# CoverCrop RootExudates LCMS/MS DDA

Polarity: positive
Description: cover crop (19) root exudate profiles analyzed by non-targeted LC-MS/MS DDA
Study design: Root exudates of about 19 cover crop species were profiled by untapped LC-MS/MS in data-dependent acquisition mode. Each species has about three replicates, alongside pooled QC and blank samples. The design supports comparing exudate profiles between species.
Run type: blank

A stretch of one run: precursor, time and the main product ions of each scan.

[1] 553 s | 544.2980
| m/z | rel. int. |
|---|---|
| 504.350 | 100 |
| 89.063 | 99 |
| 503.424 | 81 |
| 146.095 | 78 |
| 277.692 | 78 |
| 536.880 | 75 |
| 526.241 | 69 |
| 281.134 | 65 |
| 161.142 | 61 |
| 255.156 | 57 |
| 267.241 | 56 |
| 454.738 | 51 |
| 231.146 | 46 |
| 303.109 | 46 |
| 491.277 | 46 |
| 457.238 | 44 |
| 314.124 | 43 |
| 170.133 | 40 |
| 506.393 | 40 |
| 418.878 | 39 |
| 421.960 | 39 |
| 534.174 | 39 |
| 358.144 | 38 |
| 323.146 | 35 |
| 383.197 | 35 |
| 385.712 | 35 |
| 444.220 | 35 |
| 133.085 | 33 |
| 135.127 | 33 |
| 235.137 | 33 |
| 330.296 | 33 |
| 396.703 | 33 |
| 453.057 | 33 |
| 461.255 | 33 |
| 177.111 | 32 |
| 487.267 | 32 |

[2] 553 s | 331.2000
| m/z | rel. int. |
|---|---|
| 71.053 | 100 |
| 156.105 | 76 |
| 276.181 | 68 |
| 245.236 | 63 |
| 167.092 | 59 |
| 167.083 | 57 |
| 139.089 | 53 |
| 249.165 | 47 |
| 69.036 | 44 |
| 75.072 | 42 |
| 311.170 | 40 |
| 175.069 | 35 |
| 225.127 | 29 |
| 240.270 | 29 |
| 303.181 | 28 |
| 190.163 | 27 |
| 250.164 | 27 |
| 195.021 | 26 |
| 204.901 | 26 |
| 237.130 | 26 |
| 113.068 | 25 |
| 302.150 | 25 |
| 136.081 | 24 |
| 188.037 | 24 |
| 189.143 | 24 |
| 214.089 | 24 |
| 84.040 | 23 |
| 125.034 | 23 |
| 167.076 | 23 |
| 170.948 | 23 |
| 279.092 | 23 |
| 123.117 | 22 |
| 136.111 | 22 |
| 160.091 | 22 |
| 199.071 | 22 |
| 231.023 | 22 |

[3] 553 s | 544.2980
| m/z | rel. int. |
|---|---|
| 155.095 | 100 |
| 119.087 | 78 |
| 279.115 | 76 |
| 254.202 | 67 |
| 210.127 | 60 |
| 240.865 | 57 |
| 157.128 | 54 |
| 366.265 | 53 |
| 215.961 | 51 |
| 206.159 | 50 |
| 147.117 | 43 |
| 177.108 | 43 |
| 407.094 | 43 |
| 515.970 | 42 |
| 535.789 | 42 |
| 505.084 | 40 |
| 119.078 | 39 |
| 303.170 | 39 |
| 188.136 | 38 |
| 391.141 | 38 |
| 455.267 | 36 |
| 463.266 | 36 |
| 499.173 | 36 |
| 387.217 | 35 |
| 390.290 | 35 |
| 415.286 | 35 |
| 419.869 | 33 |
| 441.186 | 33 |
| 536.224 | 33 |
| 211.164 | 31 |
| 363.190 | 31 |
| 395.190 | 31 |
| 440.350 | 31 |
| 463.239 | 31 |
| 499.118 | 31 |
| 503.307 | 31 |

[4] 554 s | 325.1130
| m/z | rel. int. |
|---|---|
| 95.090 | 100 |
| 131.087 | 74 |
| 197.899 | 70 |
| 98.981 | 52 |
| 200.015 | 52 |
| 193.096 | 46 |
| 81.069 | 44 |
| 267.111 | 44 |
| 164.113 | 43 |
| 284.202 | 38 |
| 158.100 | 33 |
| 111.116 | 32 |
| 308.103 | 32 |
| 311.166 | 31 |
| 124.011 | 30 |
| 125.044 | 29 |
| 217.081 | 29 |
| 225.073 | 29 |
| 106.066 | 28 |
| 180.079 | 28 |
| 121.101 | 25 |
| 201.139 | 25 |
| 149.128 | 24 |
| 206.130 | 24 |
| 265.105 | 24 |
| 282.224 | 24 |
| 316.229 | 24 |
| 83.090 | 23 |
| 105.071 | 23 |
| 135.084 | 23 |
| 239.097 | 23 |
| 243.092 | 23 |
| 277.111 | 23 |
| 252.158 | 22 |
| 266.195 | 22 |
| 277.127 | 22 |

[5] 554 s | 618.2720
| m/z | rel. int. |
|---|---|
| 191.150 | 100 |
| 249.183 | 51 |
| 558.302 | 48 |
| 538.489 | 45 |
| 307.212 | 40 |
| 495.135 | 38 |
| 335.812 | 35 |
| 390.705 | 35 |
| 508.689 | 34 |
| 129.052 | 28 |
| 296.135 | 28 |
| 374.135 | 28 |
| 455.240 | 28 |
| 574.308 | 28 |
| 522.412 | 27 |
| 284.187 | 26 |
| 339.099 | 26 |
| 366.162 | 26 |
| 541.031 | 26 |
| 572.315 | 26 |
| 601.377 | 26 |
| 189.140 | 25 |
| 297.093 | 25 |
| 410.242 | 25 |
| 579.961 | 25 |
| 596.800 | 25 |
| 365.233 | 24 |
| 429.242 | 24 |
| 430.185 | 24 |
| 555.007 | 24 |
| 560.342 | 24 |
| 149.106 | 22 |
| 193.035 | 22 |
| 394.276 | 22 |
| 455.335 | 22 |
| 520.704 | 22 |

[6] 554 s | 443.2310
| m/z | rel. int. |
|---|---|
| 319.195 | 100 |
| 347.186 | 63 |
| 287.163 | 57 |
| 317.131 | 46 |
| 196.125 | 44 |
| 291.194 | 41 |
| 136.080 | 38 |
| 231.182 | 38 |
| 205.161 | 37 |
| 107.092 | 36 |
| 351.226 | 36 |
| 119.091 | 34 |
| 155.112 | 34 |
| 147.083 | 34 |
| 235.126 | 33 |
| 260.171 | 33 |
| 167.102 | 32 |
| 157.060 | 30 |
| 207.071 | 30 |
| 305.182 | 29 |
| 184.073 | 28 |
| 235.093 | 28 |
| 209.898 | 28 |
| 320.120 | 28 |
| 268.098 | 26 |
| 338.157 | 25 |
| 283.265 | 23 |
| 271.168 | 22 |
| 402.266 | 22 |
| 145.102 | 22 |
| 233.181 | 22 |
| 426.282 | 21 |
| 265.242 | 20 |
| 150.103 | 19 |
| 297.154 | 19 |
| 161.094 | 18 |

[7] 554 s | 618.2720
| m/z | rel. int. |
|---|---|
| 492.789 | 100 |
| 437.208 | 74 |
| 405.251 | 53 |
| 563.292 | 48 |
| 574.827 | 46 |
| 472.390 | 41 |
| 278.175 | 40 |
| 475.186 | 36 |
| 535.195 | 36 |
| 589.648 | 36 |
| 333.183 | 35 |
| 474.057 | 34 |
| 539.093 | 34 |
| 601.254 | 33 |
| 180.087 | 32 |
| 187.106 | 32 |
| 318.214 | 30 |
| 557.279 | 30 |
| 307.203 | 29 |
| 396.255 | 29 |
| 448.169 | 29 |
| 517.189 | 27 |
| 522.311 | 27 |
| 314.131 | 26 |
| 357.138 | 26 |
| 388.107 | 26 |
| 442.015 | 26 |
| 519.192 | 26 |
| 183.104 | 25 |
| 458.781 | 25 |
| 596.328 | 25 |
| 163.074 | 24 |
| 347.107 | 24 |
| 572.415 | 24 |
| 596.351 | 24 |
| 235.104 | 23 |

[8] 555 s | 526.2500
| m/z | rel. int. |
|---|---|
| 210.092 | 100 |
| 211.090 | 62 |
| 210.082 | 48 |
| 310.132 | 40 |
| 138.070 | 34 |
| 239.117 | 27 |
| 481.291 | 25 |
| 160.986 | 22 |
| 468.731 | 21 |
| 411.219 | 19 |
| 103.044 | 18 |
| 110.035 | 17 |
| 355.222 | 17 |
| 302.185 | 16 |
| 312.148 | 16 |
| 311.140 | 16 |
| 346.188 | 16 |
| 363.126 | 16 |
| 421.223 | 15 |
| 349.209 | 14 |
| 410.243 | 14 |
| 85.042 | 13 |
| 123.048 | 13 |
| 354.155 | 12 |
| 377.283 | 12 |
| 201.101 | 11 |
| 323.210 | 11 |
| 327.167 | 11 |
| 426.228 | 11 |
| 138.037 | 10 |
| 271.727 | 10 |
| 422.928 | 10 |
| 445.798 | 10 |
| 448.244 | 10 |
| 466.287 | 10 |
| 120.066 | 10 |

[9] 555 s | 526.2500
| m/z | rel. int. |
|---|---|
| 210.085 | 100 |
| 122.078 | 29 |
| 309.135 | 28 |
| 211.087 | 27 |
| 408.228 | 26 |
| 211.096 | 25 |
| 327.216 | 22 |
| 110.036 | 22 |
| 313.276 | 20 |
| 425.235 | 18 |
| 238.147 | 17 |
| 426.245 | 15 |
| 442.249 | 15 |
| 220.179 | 13 |
| 510.320 | 13 |
| 301.262 | 12 |
| 351.220 | 12 |
| 271.109 | 11 |
| 455.710 | 11 |
| 508.308 | 11 |
| 357.159 | 11 |
| 190.134 | 11 |
| 217.168 | 11 |
| 423.368 | 11 |
| 485.328 | 11 |
| 123.038 | 10 |
| 237.108 | 10 |
| 257.148 | 10 |
| 335.142 | 10 |
| 389.222 | 10 |
| 402.702 | 10 |
| 509.319 | 10 |
| 239.124 | 9 |
| 351.135 | 9 |
| 355.152 | 9 |
| 416.195 | 9 |

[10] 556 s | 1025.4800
| m/z | rel. int. |
|---|---|
| 691.310 | 100 |
| 692.319 | 27 |
| 357.153 | 16 |
| 692.301 | 16 |
| 913.940 | 13 |
| 985.414 | 13 |
| 713.277 | 12 |
| 621.547 | 10 |
| 688.423 | 10 |
| 949.599 | 10 |
| 590.616 | 9 |
| 736.013 | 8 |
| 799.961 | 8 |
| 695.344 | 7 |
| 648.246 | 7 |
| 981.013 | 6 |
| 694.003 | 6 |
| 951.917 | 6 |
| 984.377 | 6 |
| 275.123 | 6 |
| 888.493 | 6 |
| 932.785 | 6 |
| 1020.521 | 6 |
| 586.674 | 5 |
| 950.170 | 5 |
| 953.448 | 5 |
| 1008.031 | 5 |
| 813.388 | 5 |
| 983.313 | 5 |
| 983.893 | 5 |
| 1007.522 | 5 |
| 248.755 | 5 |
| 358.142 | 5 |
| 713.295 | 5 |
| 984.316 | 5 |
| 1007.294 | 5 |

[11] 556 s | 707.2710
| m/z | rel. int. |
|---|---|
| 373.122 | 100 |
| 707.269 | 35 |
| 374.124 | 12 |
| 374.138 | 11 |
| 564.276 | 10 |
| 252.158 | 8 |
| 664.350 | 7 |
| 577.254 | 6 |
| 609.274 | 6 |
| 567.266 | 6 |
| 627.474 | 6 |
| 357.153 | 5 |
| 415.233 | 5 |
| 490.321 | 5 |
| 374.158 | 5 |
| 501.186 | 5 |
| 699.357 | 5 |
| 293.180 | 4 |
| 523.208 | 4 |
| 558.824 | 4 |
| 666.268 | 4 |
| 91.055 | 4 |
| 473.326 | 4 |
| 374.006 | 3 |
| 365.272 | 3 |
| 579.243 | 3 |
| 698.837 | 3 |
| 439.205 | 3 |
| 451.179 | 3 |
| 551.316 | 3 |
| 649.391 | 3 |
| 373.194 | 3 |
| 578.362 | 3 |
| 689.305 | 3 |
| 151.042 | 3 |
| 411.215 | 3 |

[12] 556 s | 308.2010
| m/z | rel. int. |
|---|---|
| 111.049 | 100 |
| 292.141 | 67 |
| 250.160 | 65 |
| 192.129 | 58 |
| 137.091 | 49 |
| 151.120 | 44 |
| 139.100 | 42 |
| 197.099 | 42 |
| 250.212 | 40 |
| 210.139 | 37 |
| 207.119 | 35 |
| 268.296 | 33 |
| 221.135 | 32 |
| 174.105 | 31 |
| 218.114 | 31 |
| 222.132 | 31 |
| 272.271 | 31 |
| 131.088 | 30 |
| 251.178 | 30 |
| 221.090 | 27 |
| 292.127 | 27 |
| 70.074 | 26 |
| 105.034 | 26 |
| 175.151 | 26 |
| 212.154 | 26 |
| 251.165 | 26 |
| 291.118 | 26 |
| 112.987 | 25 |
| 198.121 | 25 |
| 244.115 | 25 |
| 263.181 | 25 |
| 277.092 | 25 |
| 278.097 | 25 |
| 81.071 | 23 |
| 149.062 | 23 |
| 173.096 | 23 |

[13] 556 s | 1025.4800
| m/z | rel. int. |
|---|---|
| 1025.492 | 100 |
| 691.318 | 23 |
| 691.291 | 20 |
| 692.306 | 16 |
| 692.338 | 10 |
| 584.547 | 10 |
| 266.957 | 8 |
| 844.312 | 7 |
| 766.044 | 5 |
| 831.828 | 5 |
| 775.871 | 3 |
| 971.068 | 3 |
| 980.483 | 3 |
| 854.338 | 3 |
| 708.236 | 3 |
| 975.884 | 3 |
| 125.095 | 3 |
| 755.864 | 3 |
| 845.344 | 3 |
| 838.251 | 3 |
| 576.273 | 3 |
| 870.440 | 3 |
| 389.101 | 3 |
| 713.267 | 2 |
| 809.431 | 2 |
| 833.454 | 2 |
| 983.459 | 2 |
| 357.147 | 2 |
| 411.250 | 2 |
| 677.319 | 2 |
| 713.381 | 2 |
| 357.167 | 2 |
| 473.167 | 2 |
| 713.328 | 2 |
| 690.495 | 2 |
| 896.888 | 2 |

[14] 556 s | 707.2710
| m/z | rel. int. |
|---|---|
| 707.281 | 100 |
| 373.118 | 50 |
| 374.134 | 10 |
| 649.388 | 9 |
| 526.290 | 9 |
| 425.170 | 7 |
| 373.139 | 7 |
| 308.128 | 6 |
| 507.253 | 5 |
| 374.122 | 5 |
| 666.342 | 5 |
| 307.184 | 4 |
| 349.169 | 4 |
| 571.416 | 4 |
| 107.058 | 4 |
| 89.068 | 4 |
| 589.379 | 4 |
| 597.289 | 4 |
| 327.151 | 4 |
| 502.219 | 3 |
| 676.255 | 3 |
| 373.236 | 3 |
| 452.265 | 3 |
| 648.315 | 3 |
| 450.219 | 3 |
| 571.254 | 3 |
| 674.310 | 3 |
| 512.235 | 3 |
| 516.234 | 3 |
| 636.755 | 3 |
| 666.213 | 3 |
| 282.227 | 3 |
| 689.417 | 3 |
| 403.207 | 2 |
| 625.494 | 2 |
| 678.763 | 2 |

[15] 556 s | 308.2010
| m/z | rel. int. |
|---|---|
| 267.145 | 100 |
| 205.175 | 62 |
| 160.124 | 47 |
| 291.126 | 47 |
| 120.086 | 46 |
| 172.080 | 42 |
| 268.302 | 39 |
| 133.109 | 33 |
| 98.989 | 30 |
| 121.099 | 30 |
| 111.079 | 28 |
| 153.023 | 28 |
| 236.154 | 28 |
| 196.154 | 27 |
| 223.103 | 27 |
| 82.050 | 26 |
| 159.040 | 26 |
| 163.159 | 26 |
| 175.118 | 26 |
| 260.137 | 25 |
| 111.092 | 24 |
| 157.102 | 24 |
| 193.106 | 24 |
| 259.118 | 24 |
| 220.921 | 23 |
| 290.256 | 23 |
| 83.076 | 22 |
| 121.107 | 22 |
| 253.112 | 22 |
| 167.126 | 21 |
| 194.148 | 21 |
| 221.095 | 21 |
| 245.725 | 21 |
| 252.171 | 21 |
| 67.054 | 20 |
| 83.085 | 20 |

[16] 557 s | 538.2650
| m/z | rel. int. |
|---|---|
| 478.280 | 100 |
| 538.261 | 95 |
| 497.268 | 75 |
| 167.989 | 51 |
| 498.165 | 49 |
| 255.215 | 48 |
| 405.213 | 48 |
| 418.191 | 43 |
| 423.240 | 42 |
| 165.091 | 41 |
| 217.087 | 39 |
| 275.244 | 39 |
| 456.140 | 39 |
| 107.046 | 35 |
| 406.222 | 35 |
| 439.154 | 35 |
| 177.111 | 33 |
| 361.192 | 33 |
| 368.171 | 33 |
| 335.182 | 32 |
| 498.288 | 32 |
| 520.343 | 32 |
| 259.120 | 30 |
| 296.166 | 30 |
| 303.129 | 30 |
| 520.323 | 30 |
| 164.107 | 29 |
| 164.921 | 29 |
| 189.099 | 29 |
| 247.199 | 29 |
| 453.288 | 29 |
| 496.294 | 29 |
| 129.091 | 28 |
| 285.200 | 28 |
| 345.235 | 28 |
| 410.014 | 28 |

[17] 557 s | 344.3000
| m/z | rel. int. |
|---|---|
| 303.181 | 100 |
| 222.986 | 73 |
| 222.966 | 71 |
| 217.128 | 65 |
| 253.126 | 62 |
| 217.147 | 54 |
| 263.264 | 45 |
| 305.255 | 39 |
| 298.051 | 35 |
| 205.152 | 32 |
| 209.001 | 32 |
| 177.135 | 31 |
| 217.056 | 31 |
| 242.118 | 30 |
| 284.151 | 30 |
| 259.073 | 27 |
| 67.052 | 26 |
| 204.147 | 26 |
| 239.147 | 26 |
| 244.201 | 26 |
| 263.198 | 26 |
| 83.052 | 25 |
| 149.097 | 25 |
| 176.119 | 25 |
| 220.108 | 24 |
| 280.712 | 24 |
| 118.068 | 22 |
| 145.033 | 22 |
| 152.109 | 22 |
| 221.084 | 22 |
| 241.190 | 22 |

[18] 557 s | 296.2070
| m/z | rel. int. |
|---|---|
| 95.086 | 100 |
| 265.102 | 57 |
| 280.126 | 48 |
| 268.258 | 43 |
| 93.071 | 41 |
| 95.082 | 39 |
| 133.106 | 37 |
| 268.270 | 35 |
| 71.090 | 34 |
| 79.057 | 30 |
| 173.134 | 29 |
| 93.078 | 29 |
| 123.080 | 29 |
| 157.102 | 29 |
| 184.111 | 24 |
| 278.211 | 23 |
| 199.143 | 22 |
| 135.081 | 20 |
| 95.048 | 19 |
| 175.152 | 19 |
| 124.988 | 18 |
| 212.212 | 18 |
| 141.126 | 17 |
| 224.104 | 17 |
| 240.129 | 16 |
| 196.106 | 16 |
| 77.039 | 16 |
| 239.172 | 16 |
| 141.075 | 15 |
| 157.130 | 15 |
| 161.136 | 15 |
| 173.103 | 15 |
| 210.907 | 15 |
| 213.131 | 15 |
| 251.081 | 15 |
| 175.073 | 15 |

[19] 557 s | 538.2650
| m/z | rel. int. |
|---|---|
| 357.147 | 100 |
| 337.238 | 95 |
| 478.237 | 95 |
| 255.133 | 90 |
| 355.126 | 90 |
| 432.291 | 85 |
| 255.081 | 78 |
| 457.048 | 78 |
| 434.081 | 75 |
| 517.298 | 75 |
| 395.213 | 70 |
| 246.145 | 65 |
| 413.142 | 65 |
| 329.240 | 60 |
| 380.187 | 60 |
| 423.256 | 60 |
| 335.153 | 58 |
| 398.038 | 58 |
| 129.111 | 55 |
| 200.110 | 55 |
| 261.097 | 55 |
| 361.142 | 55 |
| 463.252 | 55 |
| 358.151 | 52 |
| 377.281 | 52 |
| 458.165 | 52 |
| 477.705 | 52 |
| 494.300 | 52 |

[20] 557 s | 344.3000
| m/z | rel. int. |
|---|---|
| 299.146 | 100 |
| 281.132 | 89 |
| 238.177 | 82 |
| 111.058 | 53 |
| 168.096 | 51 |
| 245.114 | 50 |
| 137.097 | 41 |
| 242.141 | 38 |
| 320.224 | 33 |
| 131.050 | 32 |
| 169.096 | 32 |
| 245.144 | 29 |
| 196.129 | 27 |
| 179.077 | 26 |
| 165.068 | 25 |
| 181.112 | 25 |
| 246.158 | 25 |
| 326.288 | 25 |
| 119.086 | 24 |
| 149.133 | 24 |
| 302.188 | 24 |
| 262.250 | 23 |
| 303.238 | 23 |
| 158.096 | 22 |
| 173.091 | 22 |
| 187.111 | 22 |
| 217.156 | 22 |
| 301.017 | 22 |
| 146.099 | 21 |
| 294.221 | 21 |
| 143.086 | 20 |
| 167.035 | 20 |
| 167.088 | 20 |
| 225.128 | 20 |
| 235.121 | 20 |
| 244.214 | 20 |

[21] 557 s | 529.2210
| m/z | rel. int. |
|---|---|
| 529.225 | 100 |
| 511.360 | 35 |
| 303.209 | 21 |
| 367.044 | 19 |
| 489.272 | 19 |
| 310.014 | 19 |
| 365.144 | 18 |
| 215.154 | 17 |
| 430.190 | 16 |
| 406.180 | 15 |
| 273.203 | 15 |
| 469.234 | 15 |
| 331.047 | 14 |
| 250.139 | 13 |
| 463.125 | 13 |
| 107.092 | 12 |
| 415.282 | 12 |
| 113.092 | 12 |
| 192.139 | 12 |
| 327.197 | 12 |
| 511.415 | 11 |
| 109.105 | 11 |
| 334.254 | 11 |
| 102.058 | 10 |
| 176.075 | 10 |
| 242.183 | 10 |
| 329.233 | 10 |
| 359.145 | 10 |
| 166.166 | 10 |
| 427.202 | 10 |
| 502.265 | 10 |
| 134.088 | 9 |
| 230.106 | 9 |
| 494.346 | 9 |
| 511.478 | 9 |
| 333.224 | 9 |

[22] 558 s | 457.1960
| m/z | rel. int. |
|---|---|
| 376.180 | 100 |
| 335.155 | 27 |
| 394.197 | 6 |
| 303.174 | 3 |
| 335.190 | 2 |
| 416.214 | 2 |

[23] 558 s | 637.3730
| m/z | rel. int. |
|---|---|
| 277.229 | 100 |
| 576.763 | 89 |
| 594.336 | 81 |
| 274.198 | 73 |
| 580.343 | 69 |
| 507.155 | 66 |
| 351.139 | 60 |
| 358.168 | 50 |
| 511.044 | 50 |
| 460.223 | 47 |
| 562.332 | 47 |
| 409.272 | 45 |
| 539.268 | 45 |
| 597.313 | 45 |
| 620.273 | 45 |
| 477.347 | 44 |
| 306.014 | 42 |
| 579.103 | 42 |
| 596.294 | 42 |
| 321.126 | 39 |
| 347.057 | 39 |
| 355.161 | 39 |
| 493.159 | 39 |
| 620.327 | 39 |
| 628.793 | 39 |
| 202.172 | 37 |
| 409.078 | 37 |
| 259.153 | 35 |
| 267.233 | 35 |
| 345.119 | 35 |
| 349.131 | 35 |
| 544.186 | 35 |
| 549.388 | 35 |
| 375.294 | 34 |
| 471.293 | 34 |
| 552.340 | 34 |

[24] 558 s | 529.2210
| m/z | rel. int. |
|---|---|
| 441.278 | 100 |
| 520.348 | 89 |
| 135.091 | 69 |
| 469.261 | 65 |
| 238.152 | 41 |
| 309.078 | 36 |
| 365.150 | 36 |
| 285.113 | 32 |
| 404.215 | 31 |
| 381.239 | 30 |
| 448.290 | 30 |
| 303.233 | 29 |
| 383.190 | 29 |
| 489.272 | 29 |
| 305.095 | 28 |
| 377.237 | 28 |
| 403.234 | 28 |
| 476.246 | 28 |
| 112.105 | 27 |
| 208.121 | 27 |
| 287.161 | 27 |
| 473.372 | 27 |
| 348.216 | 26 |
| 469.301 | 26 |
| 471.160 | 26 |
| 235.139 | 25 |
| 312.160 | 25 |
| 354.286 | 25 |
| 357.153 | 25 |
| 359.202 | 25 |
| 401.197 | 25 |
| 407.202 | 24 |
| 455.213 | 24 |
| 511.335 | 24 |
| 210.081 | 23 |
| 349.255 | 23 |

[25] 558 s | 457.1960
| m/z | rel. int. |
|---|---|
| 376.180 | 100 |
| 335.153 | 36 |
| 335.169 | 12 |
| 394.195 | 7 |
| 353.166 | 3 |
| 377.180 | 3 |
| 358.176 | 3 |

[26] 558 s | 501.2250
| m/z | rel. int. |
|---|---|
| 123.046 | 100 |
| 210.087 | 79 |
| 419.112 | 49 |
| 365.036 | 49 |
| 335.188 | 47 |
| 246.161 | 45 |
| 211.095 | 44 |
| 315.150 | 44 |
| 180.147 | 27 |
| 303.173 | 24 |
| 465.373 | 24 |
| 293.229 | 22 |
| 214.104 | 20 |
| 315.170 | 20 |
| 350.045 | 19 |
| 123.039 | 18 |
| 230.100 | 18 |
| 390.305 | 18 |
| 313.154 | 17 |
| 460.301 | 17 |
| 166.129 | 16 |
| 177.092 | 15 |
| 255.172 | 15 |
| 252.285 | 14 |
| 324.171 | 14 |
| 353.177 | 14 |
| 402.255 | 14 |
| 110.029 | 14 |
| 402.235 | 13 |
| 127.073 | 13 |
| 345.139 | 13 |
| 483.294 | 13 |
| 236.150 | 12 |
| 246.099 | 12 |
| 420.204 | 12 |
| 460.771 | 12 |

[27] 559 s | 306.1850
| m/z | rel. int. |
|---|---|
| 290.114 | 100 |
| 265.239 | 73 |
| 121.105 | 58 |
| 265.229 | 51 |
| 194.102 | 48 |
| 134.096 | 37 |
| 264.110 | 37 |
| 203.111 | 34 |
| 146.109 | 33 |
| 257.226 | 32 |
| 135.075 | 28 |
| 202.918 | 28 |
| 206.118 | 28 |
| 109.108 | 27 |
| 193.106 | 27 |
| 290.098 | 27 |
| 157.112 | 24 |
| 224.094 | 24 |
| 227.087 | 24 |
| 271.169 | 24 |
| 286.145 | 24 |
| 119.084 | 23 |
| 141.013 | 23 |
| 278.116 | 23 |
| 95.080 | 22 |
| 141.030 | 22 |
| 185.135 | 22 |
| 264.233 | 22 |
| 276.191 | 22 |
| 120.086 | 21 |
| 135.116 | 21 |
| 229.188 | 21 |
| 237.060 | 21 |
| 119.093 | 20 |
| 133.103 | 20 |
| 152.129 | 20 |

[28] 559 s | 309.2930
| m/z | rel. int. |
|---|---|
| 252.189 | 100 |
| 169.102 | 83 |
| 97.101 | 73 |
| 105.038 | 73 |
| 152.058 | 63 |
| 277.116 | 63 |
| 218.074 | 62 |
| 67.057 | 60 |
| 117.077 | 60 |
| 215.176 | 60 |
| 152.112 | 58 |
| 162.138 | 58 |
| 210.083 | 58 |
| 254.131 | 58 |
| 149.098 | 54 |
| 161.102 | 54 |
| 167.048 | 54 |
| 210.126 | 54 |
| 236.065 | 52 |
| 228.082 | 50 |
| 137.097 | 46 |
| 181.054 | 46 |
| 234.135 | 46 |
| 236.181 | 46 |
| 219.209 | 44 |
| 77.027 | 40 |
| 119.082 | 40 |
| 123.082 | 40 |
| 105.071 | 38 |
| 144.076 | 38 |
| 186.132 | 38 |
| 79.052 | 37 |
| 125.023 | 37 |
| 220.120 | 37 |
| 85.030 | 35 |
| 117.021 | 35 |

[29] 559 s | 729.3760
| m/z | rel. int. |
|---|---|
| 729.386 | 100 |
| 689.323 | 25 |
| 131.074 | 18 |
| 721.950 | 13 |
| 205.169 | 11 |
| 332.135 | 9 |
| 413.174 | 7 |
| 539.190 | 7 |
| 437.094 | 6 |
| 508.916 | 6 |
| 645.252 | 6 |
| 202.117 | 6 |
| 445.138 | 6 |
| 380.196 | 5 |
| 689.251 | 5 |
| 449.236 | 4 |
| 504.251 | 4 |
| 648.971 | 4 |
| 650.143 | 4 |
| 611.367 | 4 |
| 505.373 | 4 |
| 329.166 | 4 |
| 349.256 | 4 |
| 714.669 | 4 |
| 717.675 | 4 |
| 140.072 | 4 |
| 193.199 | 4 |
| 226.084 | 4 |
| 230.175 | 4 |
| 449.290 | 4 |
| 542.266 | 4 |
| 647.314 | 4 |
| 565.735 | 3 |
| 397.225 | 3 |
| 489.143 | 3 |
| 690.300 | 3 |

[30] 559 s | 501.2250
| m/z | rel. int. |
|---|---|
| 483.388 | 100 |
| 210.090 | 91 |
| 419.121 | 72 |
| 210.082 | 69 |
| 110.031 | 66 |
| 209.085 | 66 |
| 123.043 | 65 |
| 95.057 | 59 |
| 483.289 | 53 |
| 372.221 | 49 |
| 397.187 | 46 |
| 171.104 | 45 |
| 441.124 | 39 |
| 110.104 | 37 |
| 314.139 | 37 |
| 242.202 | 35 |
| 268.090 | 29 |
| 347.180 | 29 |
| 151.044 | 28 |
| 110.038 | 28 |
| 145.082 | 26 |
| 244.043 | 25 |
| 484.343 | 25 |
| 289.112 | 25 |
| 177.062 | 24 |
| 295.121 | 24 |
| 398.272 | 24 |
| 427.299 | 24 |
| 109.062 | 23 |
| 126.056 | 23 |
| 267.100 | 23 |
| 284.251 | 23 |
| 331.288 | 23 |
| 420.132 | 23 |
| 296.164 | 22 |
| 315.163 | 21 |

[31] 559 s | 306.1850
| m/z | rel. int. |
|---|---|
| 290.117 | 100 |
| 158.115 | 40 |
| 261.071 | 39 |
| 181.020 | 29 |
| 189.096 | 29 |
| 275.095 | 27 |
| 95.083 | 26 |
| 211.081 | 23 |
| 218.157 | 23 |
| 95.091 | 22 |
| 230.002 | 20 |
| 168.961 | 19 |
| 209.108 | 18 |
| 289.201 | 18 |
| 225.079 | 17 |
| 289.268 | 17 |
| 96.080 | 17 |
| 162.092 | 17 |
| 244.126 | 17 |
| 306.188 | 17 |
| 288.266 | 16 |
| 119.077 | 15 |
| 260.206 | 15 |
| 279.174 | 15 |
| 97.026 | 14 |
| 98.985 | 14 |
| 157.092 | 14 |
| 166.092 | 14 |
| 191.148 | 14 |
| 200.101 | 14 |
| 203.131 | 14 |
| 207.103 | 14 |
| 265.065 | 14 |
| 120.072 | 13 |
| 122.103 | 13 |
| 151.027 | 13 |

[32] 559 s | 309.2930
| m/z | rel. int. |
|---|---|
| 162.090 | 100 |
| 244.114 | 93 |
| 135.120 | 91 |
| 226.157 | 91 |
| 105.077 | 87 |
| 161.095 | 87 |
| 172.098 | 80 |
| 179.104 | 78 |
| 109.102 | 67 |
| 163.151 | 67 |
| 208.128 | 64 |
| 225.026 | 64 |
| 79.054 | 62 |
| 228.946 | 60 |
| 254.181 | 60 |
| 226.133 | 58 |
| 185.127 | 53 |
| 224.187 | 53 |
| 279.205 | 53 |
| 192.094 | 51 |
| 251.056 | 51 |
| 280.167 | 51 |
| 81.068 | 49 |
| 95.054 | 49 |
| 102.090 | 49 |
| 117.068 | 49 |
| 198.138 | 49 |
| 119.086 | 47 |
| 163.038 | 47 |
| 209.057 | 47 |
| 258.100 | 47 |
| 85.028 | 44 |
| 96.082 | 44 |
| 97.031 | 44 |
| 121.100 | 44 |
| 134.090 | 44 |

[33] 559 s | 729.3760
| m/z | rel. int. |
|---|---|
| 729.374 | 100 |
| 689.301 | 19 |
| 689.329 | 18 |
| 131.068 | 15 |
| 417.247 | 10 |
| 688.414 | 10 |
| 689.347 | 10 |
| 429.350 | 10 |
| 648.332 | 9 |
| 500.388 | 8 |
| 494.168 | 8 |
| 161.135 | 7 |
| 204.978 | 7 |
| 493.275 | 7 |
| 611.319 | 7 |
| 456.151 | 6 |
| 466.236 | 6 |
| 567.379 | 6 |
| 85.072 | 6 |
| 437.122 | 6 |
| 607.388 | 5 |
| 711.420 | 5 |
| 435.151 | 5 |
| 563.851 | 5 |
| 574.298 | 5 |
| 673.704 | 5 |
| 712.474 | 5 |
| 220.131 | 5 |
| 427.206 | 5 |
| 605.998 | 5 |
| 667.348 | 5 |
| 193.158 | 4 |
| 493.164 | 4 |
| 516.220 | 4 |
| 707.912 | 4 |
| 123.081 | 4 |

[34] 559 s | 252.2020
| m/z | rel. int. |
|---|---|
| 128.119 | 100 |
| 223.112 | 73 |
| 81.036 | 66 |
| 250.124 | 66 |
| 237.134 | 65 |
| 109.104 | 61 |
| 222.135 | 58 |
| 180.100 | 53 |
| 104.113 | 43 |
| 237.124 | 42 |
| 185.103 | 39 |
| 151.149 | 37 |
| 171.096 | 37 |
| 121.099 | 34 |
| 166.125 | 29 |
| 236.111 | 29 |
| 123.073 | 28 |
| 223.077 | 27 |
| 69.068 | 26 |
| 92.056 | 24 |
| 123.122 | 24 |
| 220.124 | 24 |
| 143.081 | 22 |
| 152.102 | 21 |
| 104.106 | 20 |
| 115.103 | 20 |
| 135.123 | 20 |
| 161.093 | 20 |
| 204.095 | 20 |
| 207.045 | 20 |
| 237.105 | 20 |
| 140.988 | 19 |
| 151.112 | 19 |
| 195.126 | 19 |
| 223.087 | 19 |
| 223.126 | 19 |

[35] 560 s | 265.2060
| m/z | rel. int. |
|---|---|
| 236.143 | 100 |
| 223.147 | 88 |
| 224.149 | 78 |
| 211.106 | 60 |
| 235.153 | 57 |
| 135.118 | 56 |
| 223.136 | 56 |
| 175.176 | 53 |
| 98.984 | 52 |
| 223.105 | 51 |
| 196.979 | 49 |
| 136.937 | 45 |
| 225.063 | 39 |
| 250.151 | 38 |
| 153.114 | 36 |
| 149.026 | 35 |
| 195.111 | 34 |
| 149.032 | 32 |
| 210.121 | 32 |
| 238.171 | 32 |
| 119.081 | 30 |
| 169.105 | 30 |
| 225.193 | 30 |
| 234.108 | 30 |
| 95.045 | 29 |
| 123.119 | 29 |
| 180.089 | 29 |
| 101.952 | 27 |
| 109.099 | 27 |
| 70.082 | 26 |
| 143.976 | 26 |
| 164.142 | 26 |
| 164.877 | 26 |
| 181.095 | 26 |
| 209.119 | 26 |
| 235.136 | 26 |

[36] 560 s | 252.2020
| m/z | rel. int. |
|---|---|
| 129.081 | 100 |
| 167.128 | 82 |
| 169.105 | 46 |
| 147.010 | 45 |
| 244.009 | 45 |
| 141.920 | 41 |
| 137.136 | 38 |
| 210.103 | 38 |
| 223.103 | 36 |
| 238.160 | 36 |
| 114.097 | 35 |
| 154.117 | 35 |
| 209.122 | 35 |
| 151.079 | 34 |
| 208.126 | 34 |
| 220.092 | 34 |
| 134.094 | 32 |
| 151.057 | 30 |
| 170.158 | 30 |
| 223.191 | 30 |
| 170.146 | 28 |
| 236.143 | 28 |
| 82.034 | 27 |
| 168.137 | 27 |
| 168.177 | 27 |
| 183.160 | 27 |
| 211.171 | 27 |
| 119.088 | 26 |
| 122.056 | 26 |
| 123.116 | 26 |
| 135.118 | 26 |
| 146.097 | 26 |
| 194.104 | 26 |
| 197.094 | 26 |
| 237.151 | 26 |
| 91.053 | 24 |

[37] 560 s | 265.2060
| m/z | rel. int. |
|---|---|
| 223.132 | 100 |
| 223.985 | 90 |
| 196.983 | 82 |
| 236.137 | 68 |
| 209.119 | 64 |
| 251.172 | 62 |
| 208.116 | 51 |
| 97.998 | 49 |
| 263.241 | 46 |
| 209.180 | 43 |
| 207.093 | 41 |
| 168.093 | 39 |
| 195.125 | 39 |
| 137.099 | 38 |
| 111.051 | 37 |
| 163.118 | 37 |
| 209.096 | 37 |
| 97.009 | 36 |
| 209.085 | 36 |
| 250.136 | 36 |
| 97.067 | 33 |
| 155.114 | 33 |
| 150.109 | 32 |
| 71.014 | 30 |
| 122.104 | 30 |
| 146.088 | 29 |
| 208.091 | 29 |
| 235.096 | 29 |
| 237.152 | 29 |
| 67.054 | 28 |
| 127.114 | 28 |
| 179.038 | 28 |
| 194.094 | 28 |
| 207.105 | 28 |
| 235.073 | 28 |
| 148.104 | 26 |

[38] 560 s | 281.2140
| m/z | rel. int. |
|---|---|
| 203.059 | 100 |
| 109.097 | 88 |
| 202.047 | 68 |
| 272.114 | 66 |
| 107.065 | 47 |
| 134.097 | 47 |
| 91.055 | 46 |
| 97.071 | 46 |
| 267.117 | 43 |
| 161.139 | 41 |
| 207.130 | 41 |
| 212.106 | 38 |
| 202.065 | 38 |
| 95.089 | 36 |
| 97.065 | 35 |
| 81.069 | 33 |
| 189.090 | 32 |
| 212.122 | 31 |
| 240.147 | 31 |
| 167.087 | 29 |
| 252.175 | 27 |
| 196.111 | 25 |
| 67.055 | 25 |
| 151.113 | 25 |
| 123.114 | 24 |
| 225.163 | 24 |
| 80.056 | 23 |
| 107.093 | 23 |
| 123.075 | 22 |
| 134.092 | 22 |
| 161.130 | 22 |
| 191.186 | 22 |
| 131.093 | 21 |
| 197.107 | 21 |
| 235.139 | 21 |
| 238.155 | 21 |

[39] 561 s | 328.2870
| m/z | rel. int. |
|---|---|
| 104.072 | 100 |
| 163.094 | 34 |
| 287.142 | 29 |
| 158.798 | 20 |
| 173.082 | 12 |
| 67.057 | 12 |
| 220.085 | 12 |
| 58.061 | 11 |
| 200.109 | 11 |
| 246.066 | 11 |
| 251.183 | 10 |
| 188.137 | 10 |
| 293.182 | 10 |
| 58.067 | 10 |
| 135.118 | 9 |
| 179.082 | 9 |
| 288.238 | 9 |
| 312.106 | 9 |
| 117.068 | 9 |
| 123.120 | 9 |
| 259.133 | 9 |
| 81.061 | 8 |
| 155.081 | 8 |
| 190.153 | 8 |
| 268.976 | 8 |
| 95.086 | 8 |
| 106.069 | 8 |
| 218.161 | 8 |
| 243.170 | 8 |
| 247.101 | 8 |
| 283.074 | 8 |
| 299.176 | 8 |
| 239.175 | 8 |
| 252.041 | 8 |
| 287.224 | 8 |
| 288.227 | 8 |

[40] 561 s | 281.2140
| m/z | rel. int. |
|---|---|
| 184.122 | 100 |
| 93.074 | 97 |
| 137.135 | 87 |
| 193.100 | 73 |
| 135.118 | 72 |
| 91.056 | 67 |
| 127.076 | 65 |
| 266.095 | 63 |
| 133.044 | 60 |
| 210.131 | 55 |
| 136.120 | 48 |
| 161.992 | 48 |
| 171.110 | 48 |
| 86.060 | 47 |
| 123.018 | 47 |
| 147.121 | 47 |
| 150.139 | 47 |
| 83.052 | 45 |
| 97.063 | 45 |
| 182.090 | 43 |
| 203.054 | 43 |
| 122.100 | 42 |
| 161.139 | 42 |
| 237.154 | 42 |
| 252.088 | 42 |
| 252.177 | 40 |
| 67.052 | 38 |
| 79.050 | 38 |
| 239.172 | 38 |
| 134.071 | 37 |
| 252.111 | 37 |
| 134.064 | 35 |
| 94.064 | 35 |
| 113.058 | 35 |
| 127.051 | 35 |
| 208.109 | 35 |
